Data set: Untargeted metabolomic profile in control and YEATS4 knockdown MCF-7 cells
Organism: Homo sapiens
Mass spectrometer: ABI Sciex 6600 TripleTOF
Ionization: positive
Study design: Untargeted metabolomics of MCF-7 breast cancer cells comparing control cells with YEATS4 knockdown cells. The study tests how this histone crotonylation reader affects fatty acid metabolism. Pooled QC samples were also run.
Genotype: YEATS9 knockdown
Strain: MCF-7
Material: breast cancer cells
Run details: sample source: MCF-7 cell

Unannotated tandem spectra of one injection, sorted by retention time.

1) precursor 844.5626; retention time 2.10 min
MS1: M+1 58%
          M/Z    height [%]
===========================
     844.5618           100
     826.5778            44
     703.5681            32
     184.0776            16
     785.5162            16
     767.5331             8
     773.5759             8
      66.9334             4
      94.0736             4
     145.0026             4
     152.0830             4
     191.9646             4
     218.2160             4
     223.1366             4
     245.7921             4
     278.8041             4
     291.6798             4
     336.1814             4

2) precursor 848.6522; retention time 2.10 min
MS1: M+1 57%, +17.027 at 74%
          M/Z    height [%]
===========================
     848.6551           100
     184.0795            74
     844.5618            19
     703.5904            12
      86.0963             9
     789.5034             9
     830.5868             9
     707.6409             6
     785.4846             6
      76.0917             3
      90.8615             3
      99.9602             3
     162.9501             3
     210.8940             3
     243.9404             3
     275.2673             3
     293.1313             3
     311.1006             3

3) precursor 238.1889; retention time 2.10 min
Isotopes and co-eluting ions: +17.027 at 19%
          M/Z    height [%]
===========================
      59.0512           100
     125.0772           100
     126.0599           100
      41.0388            67
      57.0691            67
      73.0313            67
      81.0705            67
      87.0482            67
      71.0903            33
     107.0552            33
     108.0492            33
     109.0185            33
     112.0771            33
     127.0955            33
     164.0372            33
     165.0684            33
     171.0549            33
     179.1571            33

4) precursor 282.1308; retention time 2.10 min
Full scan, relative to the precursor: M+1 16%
          M/Z    height [%]
===========================
     150.0826           100
     136.0671             5
     223.9854             5
      43.0175             3
     115.0393             3
     148.0630             3
     151.0362             3

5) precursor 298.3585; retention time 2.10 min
          M/Z    height [%]
===========================
     136.0654           100
     298.3611            50
      61.0112            21
     150.0860             9
      74.1004             5
      75.0300             5
      85.0990             5
      95.0891             5
      97.0298             5
      67.0403             2
      69.0329             2
      73.0901             2
      87.0495             2
      89.0672             2
      98.0444             2
     119.0409             2
     140.8160             2
     145.0076             2

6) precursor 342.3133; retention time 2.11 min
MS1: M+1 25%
          M/Z    height [%]
===========================
     282.2877           100
     136.0654            36
      99.0573            27
     342.3107            27
     298.3636            18
      55.0541             9
      62.0651             9
      83.0872             9
      95.0905             9
      99.9629             9
     107.0160             9
     111.1195             9
     122.8880             9
     144.9366             9
     149.1337             9
     167.2186             9
     169.0646             9
     181.0809             9

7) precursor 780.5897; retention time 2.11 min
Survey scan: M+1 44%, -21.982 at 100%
          M/Z    height [%]
===========================
     780.5881           100
     184.0813            47

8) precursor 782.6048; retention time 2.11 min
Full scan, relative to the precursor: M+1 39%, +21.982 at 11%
          M/Z    height [%]
===========================
     782.6036           100
     184.0813            58
     780.5881            17

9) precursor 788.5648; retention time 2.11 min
          M/Z    height [%]
===========================
     782.5997           100
     184.0813            61
     185.0818             9
     647.5283             4
     186.0831             3

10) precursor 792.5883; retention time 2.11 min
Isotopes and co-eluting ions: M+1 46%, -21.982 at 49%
          M/Z    height [%]
===========================
     651.5577           100
     792.5821            94
     788.6384            90
     184.0775            56
     647.5283             6
     650.5609             4
     649.5540             4
     185.0856             3
     186.0831             2
     780.5645             2
     790.0993             2

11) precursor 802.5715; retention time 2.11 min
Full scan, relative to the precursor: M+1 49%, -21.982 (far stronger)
          M/Z    height [%]
===========================
     802.5719           100
     651.5649            22
     184.0775            14
     792.5860            13
     743.4908            12
     619.4935             4
     650.5429             2
     661.5324             2
     784.6218             2
      86.0962             1
     146.9859             1
     185.0913             1
     733.4429             1
     793.0648             1
     800.0855             1
      49.0422             1
      67.0541             1
     156.8952             1

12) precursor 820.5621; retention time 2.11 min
          M/Z    height [%]
===========================
     184.0775           100
     679.5863            91
     814.6648            87
     761.4863            30
      86.0962             8
     162.9626             8
      91.0866             4
     185.0875             4
     275.9904             4
     282.9398             4
     284.2699             4
     288.1835             4
     309.1057             4
     314.1170             4
     369.1544             4
     410.3840             4
     412.1824             4
     423.7872             4

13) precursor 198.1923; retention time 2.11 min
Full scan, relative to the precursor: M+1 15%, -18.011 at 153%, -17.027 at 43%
          M/Z    height [%]
===========================
      43.0544           100
      83.0898           100
      86.0623           100
      98.9804           100
      55.0583            50
      60.0424            50
      67.0599            50
      74.9777            50
      81.0718            50
      84.8930            50
      93.0717            50
      97.1046            50
     100.1232            50
     111.0869            50
     118.0982            50
     121.1044            50
     123.0797            50
     153.8506            50

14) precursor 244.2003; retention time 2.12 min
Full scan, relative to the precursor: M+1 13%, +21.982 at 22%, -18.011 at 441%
          M/Z    height [%]
===========================
      83.0872           100
      95.0877            75
      81.0718            69
      97.1032            60
      69.0703            58
      55.0552            54
     121.1044            49
     180.1818            48
     107.0887            43
     163.1528            35
      93.0717            35
      67.0541            30
      57.0702            26
      71.0867            23
      79.0573            21
      86.0610            20
     111.0825            19
      43.0553            19

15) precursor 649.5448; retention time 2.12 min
          M/Z    height [%]
===========================
     649.5396           100
     184.0794            41
      94.8754            14
      95.0877            14
     185.0875            14
     265.2589            14
     372.7653            14
      60.0468             7
      79.0560             7
      81.0680             7
      86.0975             7
      89.9154             7
      97.0907             7
     135.1245             7
     157.0959             7
     160.1314             7
     163.1600             7
     166.0285             7

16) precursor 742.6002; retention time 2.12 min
          M/Z    height [%]
===========================
     184.0794           100
     601.5275            50
     683.4385            11
     649.5504             7
      86.0962             4
      53.0047             2
      88.0476             2
     125.0049             2
     127.9128             2
     131.0808             2
     146.9876             2
     157.0995             2
     162.9626             2
     185.0779             2
     186.0524             2
     187.0563             2
     188.8288             2
     207.7970             2

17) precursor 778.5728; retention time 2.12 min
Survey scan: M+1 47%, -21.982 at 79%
          M/Z    height [%]
===========================
     778.5751           100
     184.0794            67
     768.5842             5
     627.5508             2
     637.5465             2

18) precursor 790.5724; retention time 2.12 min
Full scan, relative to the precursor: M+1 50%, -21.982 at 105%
          M/Z    height [%]
===========================
     649.5468           100
     778.5751            30
     790.5656            12
     184.0794            10

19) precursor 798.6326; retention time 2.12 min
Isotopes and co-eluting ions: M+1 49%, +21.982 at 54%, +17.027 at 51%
          M/Z    height [%]
===========================
     649.5504           100
     798.6352            58
     184.0794            47
     790.5892            14
     739.5032             4

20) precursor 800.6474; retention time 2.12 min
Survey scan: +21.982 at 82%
          M/Z    height [%]
===========================
     184.0775           100
     800.6381            86
     798.6431            13
     741.4688            10
      86.0975             5
     185.0875             3
     617.4978             3
     739.4955             3
     782.5801             3

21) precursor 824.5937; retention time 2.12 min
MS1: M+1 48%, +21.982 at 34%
          M/Z    height [%]
===========================
     824.6027           100
     800.6501            38
     184.0794            36
     765.5288            17
     741.4727            12
     683.6296             6
     806.5782             6
     807.6043             6
      66.0761             3
      97.8803             3
     139.1184             3
     161.1770             3
     162.9572             3
     185.0798             3
     186.8027             3
     207.7585             3
     225.8169             3
     238.0693             3

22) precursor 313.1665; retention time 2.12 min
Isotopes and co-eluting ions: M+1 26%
          M/Z    height [%]
===========================
     120.0859           100
     136.0623            12
      91.0531             8
     103.0582             8
     203.1137             8
      49.0088             4
      71.0868             4
     109.1037             4
     113.9432             4
     114.1248             4
     133.0643             4
     149.0240             4
     157.0802             4
     166.0812             4
     221.0653             4
     224.9520             4
     244.1732             4
     264.1296             4

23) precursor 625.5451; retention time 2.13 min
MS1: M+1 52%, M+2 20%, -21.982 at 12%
          M/Z    height [%]
===========================
     625.5425           100
     339.3040            65
      95.0891            26
      81.0693             9
     120.0828             9
     203.1858             9
      69.0750             6
      91.0558             6
      93.0717             6
     105.0696             6
     109.1110             6
     119.0977             6
     133.1032             6
     137.1365             6
     247.2485             6
     265.2683             6
     269.2430             6
     623.6179             6

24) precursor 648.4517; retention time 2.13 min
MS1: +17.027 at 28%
          M/Z    height [%]
===========================
     184.0795           100
     648.4517            53
     625.5496            20
      67.0553             3
      92.0873             3
     164.9656             3
     265.2591             3
     272.8686             3
     277.7210             3
     337.9721             3
     339.2936             3
     344.9892             3
     366.1905             3
     393.3044             3
     430.9986             3
     439.0741             3
     451.8491             3
     494.2963             3

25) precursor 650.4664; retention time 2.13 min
          M/Z    height [%]
===========================
     184.0776           100
     650.4681            62
     648.4553             7
      86.0989             5
      98.0556             5
     185.0819             5
     353.2475             5
      71.0749             2
      76.9362             2
      82.0746             2
     125.0018             2
     149.1132             2
     186.0870             2
     193.9500             2
     211.2329             2
     216.1862             2
     231.0636             2
     244.7445             2

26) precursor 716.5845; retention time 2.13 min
          M/Z    height [%]
===========================
     184.0795           100
     575.5329            61
     716.5854            34
     650.4681             5
      86.0963             2
     125.0034             2
     206.7572             2
     311.2643             2
     476.3248             2
     570.6378             2
     657.4402             2

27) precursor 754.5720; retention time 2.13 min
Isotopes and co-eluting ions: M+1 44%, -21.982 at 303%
          M/Z    height [%]
===========================
     754.5685           100
     184.0795            71

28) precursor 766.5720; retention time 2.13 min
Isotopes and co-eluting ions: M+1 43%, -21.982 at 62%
          M/Z    height [%]
===========================
     625.5461           100
     754.5685            23
     184.0814            11
     766.5640             8
     339.3066             3

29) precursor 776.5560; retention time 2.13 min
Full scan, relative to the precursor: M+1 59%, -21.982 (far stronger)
          M/Z    height [%]
===========================
     184.0814           100
     770.5965            68
     635.5188            26
     717.4735            14
     185.0819             9
     629.5455             7
     758.5810             7
      86.0976             5
     593.4653             5
     711.4631             5
     774.1077             5
     146.9843             4
     186.0909             4
     325.2838             4
     504.3643             4
     617.5331             4
     628.5761             4

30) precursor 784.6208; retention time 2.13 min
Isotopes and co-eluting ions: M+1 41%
          M/Z    height [%]
===========================
     784.6185           100
     184.0795            60

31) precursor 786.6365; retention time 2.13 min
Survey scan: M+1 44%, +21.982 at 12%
          M/Z    height [%]
===========================
     786.6313           100
     184.0795            56
     784.6185            12

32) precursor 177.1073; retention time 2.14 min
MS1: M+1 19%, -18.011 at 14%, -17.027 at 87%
          M/Z    height [%]
===========================
     132.0481           100
     160.0817            68
     142.0696            58
     115.0590            39
     117.0636            39
     130.0724            39
     118.0708            29
     134.0989            29
      91.0572            19
      45.9920            10
      59.0459            10
      77.0151            10
      87.9118            10
     104.0550            10
     116.0561            10
     131.0584            10
     140.0566            10
     143.0613            10

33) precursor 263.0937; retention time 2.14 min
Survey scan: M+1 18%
          M/Z    height [%]
===========================
     132.0820           100
      86.0077            84
     174.0419            67
     158.0876            49
     118.0693            37
     130.0692            37
     176.0594            37
     100.0164            24
     144.0869            24
     155.0681            24
     160.0799            24
      43.0166            12
      59.0005            12
      69.8810            12
     106.0442            12
     115.0560            12
     117.0666            12
     134.0680            12

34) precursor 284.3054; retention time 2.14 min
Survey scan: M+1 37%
          M/Z    height [%]
===========================
     266.2924           100
     136.0672            69
      83.0873            17
      73.0277            11
     105.0364            11
     151.0864            11
     174.0401            11
     210.0744            11
      43.0563             6
      44.0365             6
      45.0316             6
      55.0542             6
      59.0340             6
      60.0850             6
      69.0715             6
      97.1005             6
     113.1121             6
     114.9882             6

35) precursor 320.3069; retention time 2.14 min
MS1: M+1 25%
          M/Z    height [%]
===========================
     320.3021           100
      91.0585            44
     228.2395            43
      58.0694            23
      60.0436            16
     284.3365            16
      61.0474             8
      65.0474             8
      97.1005             8
     123.0844             8
     136.0409             8
     155.0314             8
     157.0908             8
     185.9299             8
     190.8816             8
     221.0632             8
     225.9100             8
     266.2810             8

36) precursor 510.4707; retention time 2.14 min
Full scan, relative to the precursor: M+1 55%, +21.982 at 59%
          M/Z    height [%]
===========================
     510.4678           100
      85.0316            27
     144.1088            18
     228.2502            18
      88.0582             9
      91.0531             9
     122.1647             9
     130.9925             9
     134.1575             9
     165.1046             9
     182.9581             9
     241.3005             9
     271.1719             9
     320.3147             9
     331.9457             9
     344.1465             9
     381.7103             9
     411.3785             9

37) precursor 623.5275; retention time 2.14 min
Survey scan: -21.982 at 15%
          M/Z    height [%]
===========================
     623.5231           100
     339.3014            37
     510.4647            22
      79.0561            15
     135.1246            15
     184.0871            15
     270.3001            15
      41.0379             7
      81.0743             7
      85.0290             7
      91.0585             7
      93.0744             7
     107.0858             7
     117.0651             7
     119.8904             7
     121.1030             7
     123.1187             7
     133.1113             7

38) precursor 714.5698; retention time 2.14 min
          M/Z    height [%]
===========================
     573.5151           100
     184.0776            51
     714.5779            51
     655.4562            20
     509.4967            14
     533.0110            14
     623.5511            14
     627.6780            14
      99.1147             7
     106.9899             7
     119.8427             7
     124.9987             7
     130.8847             7
     183.1083             7
     206.8097             7
     213.0137             7
     265.2614             7
     272.1355             7

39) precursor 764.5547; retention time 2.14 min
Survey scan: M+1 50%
          M/Z    height [%]
===========================
     623.5301           100
     752.5508            12
     764.5576             8
     184.0776             6
     339.3066             4

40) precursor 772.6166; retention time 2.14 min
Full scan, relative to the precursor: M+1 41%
          M/Z    height [%]
===========================
     772.6187           100
     184.0795            78
     623.5301            16

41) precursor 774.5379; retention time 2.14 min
          M/Z    height [%]
===========================
     184.0795           100
     772.6187            91
     185.0819             7
     186.0832             4
     715.4497             3
     756.5850             3

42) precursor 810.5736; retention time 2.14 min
          M/Z    height [%]
===========================
     184.0776           100
     774.6357            64
     262.0621             8
     730.5840             8
     185.0857             6
      86.0989             5
     751.4949             5
     125.0002             3
     186.0870             3
     756.5812             3
     808.1042             3

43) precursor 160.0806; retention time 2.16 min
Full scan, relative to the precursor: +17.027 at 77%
          M/Z    height [%]
===========================
      91.0587           100
     132.0855           100
      99.0953            50
     114.0439            50
     115.0607            50
     118.0679            50
     128.8254            50
     131.0667            50
     137.8998            50
     155.0474            50
      43.0388            43
      43.9844            43
      46.9925            43
      47.8995            43
      51.0616            43
      53.0386            43
      56.0515            43
      58.0652            43

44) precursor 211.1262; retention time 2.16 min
          M/Z    height [%]
===========================
      81.0466           100
     122.0717            40
     165.1175            22
     139.1038            18
     211.1271            13
     123.0831             9
     124.0877             7
     149.0843             7
      99.0561             4
     140.0835             4
     167.0991             4
     169.0833             4
      42.0370             2
      45.0373             2
      54.0392             2
      56.0346             2
      59.0546             2
      61.9336             2

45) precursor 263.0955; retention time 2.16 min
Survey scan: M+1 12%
          M/Z    height [%]
===========================
     132.0161           100
      86.0078            78
     174.0478            77
     158.0878            22
     159.0966            22
     173.0351            22
      58.9974            17
     115.0577            17
     130.0678            17
     176.0653            17
     100.0278            11
     118.0710            11
     139.0972            11
     144.0871            11
     211.1271            11
      66.9369             6
      74.0075             6
      78.9850             6

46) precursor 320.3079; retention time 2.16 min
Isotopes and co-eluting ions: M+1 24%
          M/Z    height [%]
===========================
      91.0587           100
     320.3127            68
     228.2463            39
      58.0684            11
     174.0404            11
      60.0437             6
      73.9495             6
      81.0682             6
      86.0104             6
     132.0903             6
     144.9166             6
     156.9255             6
     157.0558             6
     179.9635             6
     183.0801             6
     227.0334             6
     240.8230             6
     272.2983             6

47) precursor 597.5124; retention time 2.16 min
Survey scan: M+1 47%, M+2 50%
          M/Z    height [%]
===========================
     597.5200           100
     311.2772            24
     320.3077            24
      91.0587            16
      97.1021            16
     135.1215            16
     137.1334            16
     199.1518            16
     203.1882            16
     313.2839            16
      46.0369             8
      67.0589             8
      71.0822             8
      79.0400             8
      81.0682             8
      83.0900             8
      95.0852             8
     133.1099             8

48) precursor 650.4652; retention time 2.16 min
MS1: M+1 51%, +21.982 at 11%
          M/Z    height [%]
===========================
     184.0798           100
     650.4692            34
     597.5269             7
     185.0880             3
     311.2722             3
     320.2020             3
     478.3552             3

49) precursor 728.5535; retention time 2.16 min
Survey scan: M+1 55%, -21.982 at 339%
          M/Z    height [%]
===========================
     184.0817           100
     728.5506            81
     669.4738             3
      86.0965             3

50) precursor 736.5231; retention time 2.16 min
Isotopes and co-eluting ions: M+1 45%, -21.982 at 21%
          M/Z    height [%]
===========================
     595.4949           100
     184.0779            35
     728.5544            21
     311.2673            11
     185.0803            11
     186.0854             8

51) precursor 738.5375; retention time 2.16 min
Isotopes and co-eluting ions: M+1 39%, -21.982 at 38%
          M/Z    height [%]
===========================
     597.5132           100
     595.4915             7
     311.2648             5

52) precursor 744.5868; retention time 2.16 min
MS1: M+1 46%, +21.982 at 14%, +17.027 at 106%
          M/Z    height [%]
===========================
     184.0798           100
     744.5851            88
     603.5574             7
     599.5211             2

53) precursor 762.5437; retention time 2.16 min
          M/Z    height [%]
===========================
     184.0798           100
     744.6004            81
     621.5184            17
     185.0841            15
     603.5539             9
     186.0816             8

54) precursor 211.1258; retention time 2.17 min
          M/Z    height [%]
===========================
      81.0453           100
     122.0762            88
     139.1036            37
     165.1119            23
     169.0757            18
     211.1227            18
     110.0747            14
      59.0632             9
      82.0529             9
     123.0767             9
     124.0922             9
     149.0892             9
     184.0929             9
      42.9291             5
      54.0370             5
      67.0519             5
      90.0408             5
     107.0699             5

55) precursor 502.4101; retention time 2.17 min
          M/Z    height [%]
===========================
     502.4158           100
      85.0317            22
     122.0746            22
     211.1329            14
      60.0654             7
      67.0553             7
      81.0453             7
      95.0782             7
      96.0302             7
     107.0917             7
     109.1022             7
     119.0916             7
     121.1092             7
     139.0953             7
     142.1886             7
     144.1038             7
     146.9162             7
     165.1137             7

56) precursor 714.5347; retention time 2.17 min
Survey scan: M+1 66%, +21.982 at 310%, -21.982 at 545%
          M/Z    height [%]
===========================
     573.5052           100
     714.5405            44
     184.0757            28
     655.4600            10
     502.4095             7
      86.1015             5
     531.4550             5
      58.0255             3
     146.9912             3
     306.2883             3
     434.2756             3
     509.4556             3
     571.5078             3
     572.5094             3

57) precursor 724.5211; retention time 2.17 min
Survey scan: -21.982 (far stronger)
          M/Z    height [%]
===========================
     583.4902           100
     724.5228            99
     184.0795            76
     573.5052            58
     665.4536            24
     186.0813            14
     541.4413            14
     714.5480            14
      86.0976            10
     185.0858            10
     470.3291            10
     497.3601            10
     498.3510            10
     152.1212             5
     173.1328             5
     181.0300             5
     197.1120             5
     197.7755             5

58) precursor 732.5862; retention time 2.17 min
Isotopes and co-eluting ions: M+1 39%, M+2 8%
          M/Z    height [%]
===========================
     184.0815           100
     732.5875            87

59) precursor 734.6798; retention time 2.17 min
          M/Z    height [%]
===========================
     184.0795           100
     732.5875            54
     185.0839            15
     186.0833             6

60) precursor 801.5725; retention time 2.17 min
          M/Z    height [%]
===========================
     734.5973           100
     184.0795            55
     185.0820             5
     801.5777             5
     186.0852             4

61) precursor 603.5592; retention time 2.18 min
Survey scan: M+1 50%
          M/Z    height [%]
===========================
     603.5565           100
      57.0724            96
     230.2590            95
      62.0641            42
     212.2473            42
      69.0727            28
      83.0886            28
      85.1055            28
     121.1045            28
     265.2661            28
      58.0683            14
      71.0939            14
      90.0915            14
     178.8094            14
     247.8611            14
     257.1688            14
     272.7085            14
     288.6898            14

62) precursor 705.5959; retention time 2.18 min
          M/Z    height [%]
===========================
     184.0795           100
     185.0820            12

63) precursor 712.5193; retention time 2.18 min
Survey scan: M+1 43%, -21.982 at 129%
          M/Z    height [%]
===========================
     705.5566           100
     184.0795            53
     185.0820            10
     571.4943            10

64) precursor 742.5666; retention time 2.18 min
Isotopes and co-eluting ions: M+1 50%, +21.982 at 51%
          M/Z    height [%]
===========================
     730.5729           100
     184.0815            41
     601.5453             6
     742.5568             2

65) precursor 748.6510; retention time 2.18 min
          M/Z    height [%]
===========================
     184.0795           100
     601.5488            28
     742.5146             9
     185.0839             7
     186.0833             4
     730.5804             4
     683.4466             4

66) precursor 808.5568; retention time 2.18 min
          M/Z    height [%]
===========================
     184.0795           100
     748.6161            31
     262.0599            11
     185.0781             6
     749.5585             6
     685.5277             4
     730.5690             4

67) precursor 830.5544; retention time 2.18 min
          M/Z    height [%]
===========================
     830.5507           100
     808.6079            44
     184.0776            29
     732.5951            14
     786.5212            11
     203.1338             6
     262.0644             6
     369.2304             6
     388.8190             6
     474.4160             6
     476.3464             6
     667.5616             6
     770.5148             6
     771.5178             6
     812.5971             6
     171.9201             3
     175.0948             3
     198.0998             3

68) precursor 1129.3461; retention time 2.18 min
          M/Z    height [%]
===========================
    1129.3621           100
     830.5629            48
      84.9630            19
     244.9293            19
     732.5609            19
     812.6132            19
     822.1034            19
     205.0431            10
     226.9844            10
     237.1359            10
     241.2067            10
     243.1159            10
     256.3243            10
     260.2634            10
     267.2911            10
     308.0075            10
     320.2318            10
     324.9367            10

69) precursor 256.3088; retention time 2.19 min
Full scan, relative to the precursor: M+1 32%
          M/Z    height [%]
===========================
     256.3110           100
      60.0817            22
      67.0600            22
      71.0857            22
      45.0364            11
      57.0714            11
      89.0594            11
     110.9198            11
     202.0118            11
     210.1927            11
      45.9396             9
      47.9978             9
     159.0965             9
     161.0720             9
     163.1136             9
     167.1353             9
     168.0650             9
     168.8128             9

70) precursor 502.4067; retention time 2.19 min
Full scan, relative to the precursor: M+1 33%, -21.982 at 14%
          M/Z    height [%]
===========================
     502.4067           100
      85.0330            23
      67.0588            12
      79.0624            12
      93.0745            12
      95.0892            12
     109.1038            12
     144.1056            12
     256.3155            12
     313.2812            12
      42.9218             6
      60.0872             6
      81.0757             6
     105.0740             6
     121.1062             6
     123.1189             6
     133.1033             6
     135.1181             6

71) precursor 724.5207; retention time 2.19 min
          M/Z    height [%]
===========================
     718.5701           100
     184.0797            57
     577.5514             4
     665.4395             2

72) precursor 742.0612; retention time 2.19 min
          M/Z    height [%]
===========================
     601.5457           100
     683.4397            33
     184.0778            10
      86.0977             8
     600.5224             6
     162.9610             5
     724.5120             4
     476.3467             3
     263.2444             3
     559.4406             3

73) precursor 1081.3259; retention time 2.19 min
          M/Z    height [%]
===========================
     601.5422           100
     742.5151            56
     683.4471            43
    1081.3378            36
     704.5607            23
     184.0759            14
     726.5334            14
     559.4539             9
     705.5459             9
     727.5073             9
     728.5539             9
     730.5847             9
     741.5504             9
     756.5819             9
     160.0232             5
     175.1656             5
     176.1453             5
     188.9933             5

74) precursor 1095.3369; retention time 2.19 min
          M/Z    height [%]
===========================
    1095.3488           100
     704.5533            40
     732.5880            40
     184.0892            27
     186.9509            27
     206.0265            27
     705.5646            27
     730.5809            27
    1081.3517            27
     221.9146            13
     241.2592            13
     260.9555            13
     273.2823            13
     280.9816            13
     310.1201            13
     313.7739            13
     365.7822            13
     366.9146            13
